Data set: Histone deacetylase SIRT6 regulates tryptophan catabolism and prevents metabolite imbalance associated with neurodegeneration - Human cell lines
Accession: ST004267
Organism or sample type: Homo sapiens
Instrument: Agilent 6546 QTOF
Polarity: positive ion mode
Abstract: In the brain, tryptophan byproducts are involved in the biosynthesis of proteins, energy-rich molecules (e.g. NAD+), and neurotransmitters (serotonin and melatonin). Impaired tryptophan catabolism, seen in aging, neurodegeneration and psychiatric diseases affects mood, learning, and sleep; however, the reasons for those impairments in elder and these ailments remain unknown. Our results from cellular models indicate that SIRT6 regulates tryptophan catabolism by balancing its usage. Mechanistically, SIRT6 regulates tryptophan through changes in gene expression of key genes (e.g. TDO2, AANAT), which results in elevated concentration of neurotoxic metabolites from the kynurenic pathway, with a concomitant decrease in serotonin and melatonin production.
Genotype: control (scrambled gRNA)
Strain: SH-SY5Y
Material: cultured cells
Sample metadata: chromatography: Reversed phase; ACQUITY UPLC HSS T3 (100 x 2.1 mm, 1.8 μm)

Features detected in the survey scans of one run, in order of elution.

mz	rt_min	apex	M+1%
933.834	9.13	8.4e4	38
933.723	9.13	8.3e4	24
933.668	9.13	8.0e4	21
989.940	9.13	7.6e4	34
988.942	9.13	6.9e4	-
934.002	9.13	5.9e4	69
941.338	9.13	5.0e4	45
934.057	9.13	4.5e4	88
941.428	9.13	4.2e4	51
884.685	9.13	4.1e4	-
990.235	9.13	4.0e4	-
934.943	9.13	3.9e4	35
934.888	9.13	3.7e4	35
884.738	9.13	3.6e4	45
199.144	9.13	3.5e4	-
988.296	9.13	3.5e4	50
884.791	9.13	3.5e4	54
884.633	9.13	3.4e4	-
935.223	9.13	2.7e4	-
992.526	9.13	2.6e4	60
884.528	9.13	2.5e4	-
900.671	9.13	2.5e4	-
941.155	9.13	2.4e4	80
936.276	9.13	2.3e4	-
991.468	9.13	2.2e4	-
900.715	9.13	2.1e4	-
992.643	9.13	2.1e4	83
936.389	9.13	2.0e4	68
991.443	9.13	1.9e4	-
987.064	9.13	1.7e4	65
886.052	9.13	1.7e4	-
935.333	9.13	1.7e4	71
840.552	9.13	1.6e4	-
941.701	9.13	1.6e4	106
936.443	9.13	1.6e4	74
993.877	9.13	1.6e4	77
885.998	9.13	1.6e4	-
828.618	9.13	1.5e4	-
885.000	9.13	1.5e4	-
840.501	9.13	1.4e4	-
